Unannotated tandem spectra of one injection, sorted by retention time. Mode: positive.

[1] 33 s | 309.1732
mz;Intensity
129.027;25
151.039;8
173.051;14
181.050;100
182.053;8
203.032;7
220.038;12
225.076;80
226.085;11
231.066;50
242.055;9
260.069;26
275.093;95
276.098;21

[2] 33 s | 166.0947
mz;Intensity
91.053;11
93.069;9
102.045;6
103.053;100
104.056;8
118.065;6
119.071;6
120.080;78
121.082;11

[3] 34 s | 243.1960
mz;Intensity
102.091;43
103.054;11
123.046;11
123.117;16
145.049;12
155.069;10
156.136;23
170.060;35
185.104;10
197.071;93
198.078;11
202.109;15
215.083;100
216.085;15

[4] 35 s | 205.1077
mz;Intensity
91.054;12
115.055;31
117.057;14
118.064;100
119.066;10
130.063;23
132.080;24
142.064;21
143.074;48
144.079;34
146.060;51
159.093;12
170.060;22
178.051;21

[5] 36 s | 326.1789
mz;Intensity
107.048;26
116.071;5
144.078;6
145.049;8
148.061;62
162.073;11
175.074;5
202.107;15
213.119;7
220.068;5
220.121;100
221.126;21
222.135;8
309.130;4

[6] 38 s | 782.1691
mz;Intensity
144.080;100
145.084;10
161.106;6
622.029;12

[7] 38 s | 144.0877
mz;Intensity
89.037;10
91.056;12
103.054;12
104.049;5
113.029;7
115.054;100
116.057;24
117.059;44
118.063;9
127.053;12
128.050;13
129.056;7
134.057;5
142.066;14

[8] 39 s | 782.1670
mz;Intensity
144.081;100
145.083;11
161.108;11
622.029;18

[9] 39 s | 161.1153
mz;Intensity
91.053;6
115.054;25
116.058;10
117.068;24
118.064;5
127.054;9
128.050;6
129.056;3
142.064;7
143.072;67
144.080;100
145.084;18
155.061;12

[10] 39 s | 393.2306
mz;Intensity
122.060;10
139.039;32
144.080;11
153.019;50
178.053;12
179.035;12
195.066;15
223.060;100
224.064;21
225.067;11
247.059;23
275.057;19
287.056;10
303.054;10

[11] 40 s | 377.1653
mz;Intensity
84.082;4
120.079;5
122.072;5
133.969;4
144.078;5
172.086;26
200.086;6
216.079;16
233.165;5
243.089;100
244.089;16
247.058;5
335.168;4
337.210;5

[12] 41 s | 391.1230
mz;Intensity
123.048;7
143.034;7
149.022;8
153.020;32
165.055;8
179.031;11
191.073;8
195.067;7
219.066;6
223.061;100
224.066;12
247.060;12
275.052;9
303.050;9

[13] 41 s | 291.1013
mz;Intensity
107.050;8
111.042;10
119.049;9
123.044;62
124.047;7
139.038;100
143.046;8
145.080;7
147.045;21
150.094;8
161.058;19
177.054;7
189.055;10
207.062;10

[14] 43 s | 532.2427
mz;Intensity
103.040;6
143.033;6
201.124;6
203.070;5
237.088;6
265.087;7
275.093;11
293.086;5
297.110;8
325.110;10
342.114;10
357.145;5
473.149;100
474.152;32

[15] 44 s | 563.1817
mz;Intensity
107.048;29
119.050;40
123.044;36
139.038;68
147.043;100
167.034;37
231.067;58
243.062;27
245.079;27
255.064;62
257.047;28
273.076;35
275.054;38
287.056;61

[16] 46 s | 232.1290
mz;Intensity
117.061;4
118.065;11
130.065;24
143.072;60
144.079;21
146.061;13
154.066;12
156.080;21
157.088;15
158.096;100
159.101;12
167.071;8
168.082;28
169.083;11

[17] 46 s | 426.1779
mz;Intensity
149.063;29
193.069;15
242.081;21
254.081;44
259.083;19
260.094;44
261.099;18
272.092;100
285.098;41
286.100;32
390.144;20
406.139;20
408.146;74
409.151;18

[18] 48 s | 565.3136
mz;Intensity
107.049;47
119.050;52
139.039;52
147.045;100
167.035;32
189.055;42
231.067;47
243.069;21
255.067;44
257.046;24
273.077;34
275.054;26
287.055;48
409.089;27

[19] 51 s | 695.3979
mz;Intensity
104.045;9
221.130;33
222.111;100
293.186;57
294.188;12
457.238;13
458.231;9
531.334;9
532.325;9
567.063;9
596.195;9
602.024;17
622.029;16
623.029;15

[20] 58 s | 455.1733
mz;Intensity
95.084;4
107.051;16
152.063;5
171.082;4
181.063;14
199.076;100
200.082;12
239.072;23
240.074;6
255.062;12
267.061;5
349.112;7
357.238;4
361.108;6

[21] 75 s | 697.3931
mz;Intensity
122.062;49
143.002;51
562.011;57
601.996;46
622.026;100
652.761;54

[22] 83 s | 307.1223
mz;Intensity
142.067;4
146.060;7
188.072;6
261.103;100
262.106;23
263.107;4

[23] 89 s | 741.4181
mz;Intensity
132.100;52
335.168;53
421.942;49
526.327;48
622.031;100
625.016;50
641.020;69

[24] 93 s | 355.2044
mz;Intensity
136.075;7
138.052;11
159.060;7
167.051;7
180.065;10
181.065;6
184.067;8
185.106;6
196.097;100
198.074;16
202.100;10
216.114;8
229.115;8
325.050;6

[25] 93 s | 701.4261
mz;Intensity
99.045;27
181.049;22
269.811;16
312.014;16
425.148;17
602.032;18
622.016;30
644.010;100
698.371;16
699.382;21

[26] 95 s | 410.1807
mz;Intensity
136.080;13
254.083;19
259.078;13
267.090;13
272.093;34
273.099;41
285.100;61
286.103;18
339.224;24
374.088;14
374.138;27
375.141;15
392.147;100
393.149;21

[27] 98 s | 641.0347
mz;Intensity
192.998;4
275.095;6
290.927;5
393.967;5
423.138;5
518.012;7
538.014;7
562.006;5
582.016;16
602.024;100
603.026;10
604.042;5
639.140;5
639.277;10

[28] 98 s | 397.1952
mz;Intensity
91.054;4
115.960;7
118.066;10
131.972;4
133.965;7
146.098;5
164.070;14
190.086;100
191.090;11
235.104;5
351.170;76
352.174;26
373.970;5
393.976;4

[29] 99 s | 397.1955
mz;Intensity
91.055;5
117.070;6
118.065;19
130.063;4
131.070;3
144.080;5
146.094;3
164.071;19
190.086;100
191.089;11
351.171;84
352.172;18

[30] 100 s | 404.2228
mz;Intensity
141.000;33
168.100;37
173.075;35
201.054;34
202.106;42
235.115;35
261.099;62
280.093;35
310.162;34
336.085;34
337.209;100
338.128;45
339.225;57
393.965;39

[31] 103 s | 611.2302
mz;Intensity
123.044;6
153.014;6
171.028;6
177.053;12
178.059;11
179.036;6
199.117;6
217.047;5
263.060;5
303.084;100
304.094;20
316.118;4
327.084;5
337.210;4

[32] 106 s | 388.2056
mz;Intensity
105.071;5
112.084;5
133.064;70
134.068;5
137.071;5
163.074;6
191.071;100
192.073;13
203.080;4
233.090;8
311.128;6
353.152;15
355.156;4
371.164;4

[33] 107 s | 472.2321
mz;Intensity
110.070;4
150.066;4
151.039;4
178.097;46
184.113;9
194.950;4
196.108;100
197.116;12
243.088;6
302.121;5
335.070;7

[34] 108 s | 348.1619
mz;Intensity
107.048;20
136.062;100
137.062;4
148.064;5
179.078;3
180.103;3
198.088;4
242.105;19
243.102;4
244.086;4
247.934;5
269.098;3

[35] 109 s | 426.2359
mz;Intensity
89.061;55
115.085;49
160.081;65
163.043;71
167.037;48
251.085;79
305.158;48
344.038;54
355.219;52
362.951;51
382.107;48
391.200;100

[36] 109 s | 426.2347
mz;Intensity
95.088;57
137.109;66
176.066;91
196.091;60
207.056;88
222.112;61
302.040;56
320.106;60
339.226;63
393.205;100

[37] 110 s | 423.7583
mz;Intensity
99.044;60
107.050;57
120.083;77
150.099;59
202.110;65
207.051;90
251.079;100
271.044;54
277.087;69
311.205;62
375.204;75
391.191;65
393.214;58
419.223;55

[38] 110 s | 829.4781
mz;Intensity
89.059;59
130.080;62
139.043;56
593.110;80
622.028;100
827.366;81

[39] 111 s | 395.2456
mz;Intensity
133.085;4
198.086;4
212.108;13
257.107;5
272.127;100
273.128;10
337.202;3
339.224;3
357.233;3

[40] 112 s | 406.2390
mz;Intensity
136.075;36
147.039;34
161.052;28
182.053;30
190.120;39
197.145;31
251.119;31
266.121;34
276.133;29
337.205;55
338.207;37
339.221;100
357.231;68
390.157;29

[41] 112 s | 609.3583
mz;Intensity
129.134;4
165.056;4
192.012;4
207.151;12
215.138;6
221.132;5
222.113;100
223.118;12
291.164;5
293.183;18
371.194;11
427.271;15
428.277;5
447.137;4

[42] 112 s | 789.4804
mz;Intensity
136.077;59
353.134;52
622.036;100
729.938;52
764.122;58

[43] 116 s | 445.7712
mz;Intensity
152.072;56
168.096;43
180.102;41
201.087;36
202.109;44
228.131;57
229.130;49
261.135;36
301.156;100
305.157;70
349.185;64
391.196;57
402.181;35
430.322;42

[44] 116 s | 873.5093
mz;Intensity
93.075;60
243.108;60
418.157;75
622.024;100
812.625;61

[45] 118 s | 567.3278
mz;Intensity
89.058;84
133.085;73
207.053;80
217.103;69
261.132;96
305.162;47
393.211;94
437.224;56
481.262;52
535.757;76
536.261;100
564.290;73
564.800;79
565.295;96

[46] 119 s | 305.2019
mz;Intensity
95.085;10
108.078;11
120.078;8
122.096;5
124.075;16
138.092;13
139.092;5
161.132;11
162.092;17
166.085;12
180.101;100
181.107;9
233.153;5
245.166;16

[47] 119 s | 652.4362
mz;Intensity
161.097;12
161.134;12
179.108;11
182.119;10
255.213;47
435.276;20
545.346;16
546.346;10
574.375;35
575.367;23
592.387;100
593.382;38
622.032;10
634.392;26

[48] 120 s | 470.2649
mz;Intensity
129.101;44
133.064;37
199.076;51
215.067;100
257.128;42
261.130;44
296.126;39
309.022;35
391.197;35
393.209;46
419.225;52
431.214;41
437.236;47
450.123;44

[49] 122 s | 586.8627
mz;Intensity
111.044;42
133.084;85
217.102;36
243.120;27
261.132;31
305.155;40
349.188;43
375.206;32
393.217;40
437.239;49
461.246;27
475.994;41
481.256;47
558.027;100

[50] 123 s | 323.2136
mz;Intensity
95.088;21
108.080;46
120.082;10
121.086;13
122.095;12
124.074;9
138.092;15
156.103;19
166.089;13
168.097;11
180.104;100
181.110;15
229.135;8
246.163;9

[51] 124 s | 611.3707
mz;Intensity
111.044;15
133.083;8
344.174;12
345.179;86
346.188;11
349.190;8
393.203;7
437.250;7
470.263;100
471.268;26
486.260;51
487.271;13
593.316;6
608.324;8

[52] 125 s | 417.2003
mz;Intensity
107.049;58
108.054;6
188.072;15
234.090;12
236.107;100
237.109;21
238.122;8
250.121;6
252.102;11
256.049;6
294.113;59
295.114;12
306.115;6
400.154;10

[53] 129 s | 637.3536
mz;Intensity
343.166;32
344.173;100
345.176;20
469.256;15
470.263;6
512.240;12
513.240;4

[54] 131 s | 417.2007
mz;Intensity
107.049;60
108.053;5
130.065;27
144.081;4
146.059;16
188.071;100
189.074;10
200.070;3
234.091;17
248.108;4
294.113;35
295.116;5

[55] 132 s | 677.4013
mz;Intensity
89.059;49
133.087;43
177.112;54
199.095;56
236.129;77
261.132;68
283.178;36
305.157;79
393.211;50
437.232;67
481.261;72
674.358;100
674.857;95
675.364;67

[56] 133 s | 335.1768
mz;Intensity
173.069;9
212.107;11
214.112;8
215.115;8
226.079;11
228.088;9
229.134;50
230.137;9
241.099;22
242.105;9
243.115;12
257.128;100
258.131;17
285.123;18

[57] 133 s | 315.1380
mz;Intensity
103.052;8
105.069;23
107.049;55
123.044;48
133.065;100
134.069;11
137.061;8
145.065;52
149.061;36
161.060;14
175.075;18
264.076;10
279.103;15
297.115;8

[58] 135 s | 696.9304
mz;Intensity
87.045;22
133.084;100
177.112;41
236.133;37
261.131;45
305.155;48
349.184;50
383.143;25
393.211;80
437.238;59
481.261;74
525.296;28
547.278;24
569.318;64

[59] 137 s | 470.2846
mz;Intensity
107.049;6
109.064;6
126.093;8
152.074;6
156.078;6
166.087;15
180.102;11
257.119;6
285.152;8
305.163;5
344.184;8
345.182;100
346.184;24
367.141;10

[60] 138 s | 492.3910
mz;Intensity
128.070;16
299.237;3
474.357;100
475.360;30
476.363;6

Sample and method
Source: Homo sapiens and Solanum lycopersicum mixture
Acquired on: maXis
Preparation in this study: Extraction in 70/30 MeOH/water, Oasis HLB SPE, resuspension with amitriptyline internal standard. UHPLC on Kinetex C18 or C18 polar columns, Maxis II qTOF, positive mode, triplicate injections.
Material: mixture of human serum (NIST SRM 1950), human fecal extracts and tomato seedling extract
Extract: 70/30 methanol/water, SPE Oasis HLB
Serum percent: 0
Data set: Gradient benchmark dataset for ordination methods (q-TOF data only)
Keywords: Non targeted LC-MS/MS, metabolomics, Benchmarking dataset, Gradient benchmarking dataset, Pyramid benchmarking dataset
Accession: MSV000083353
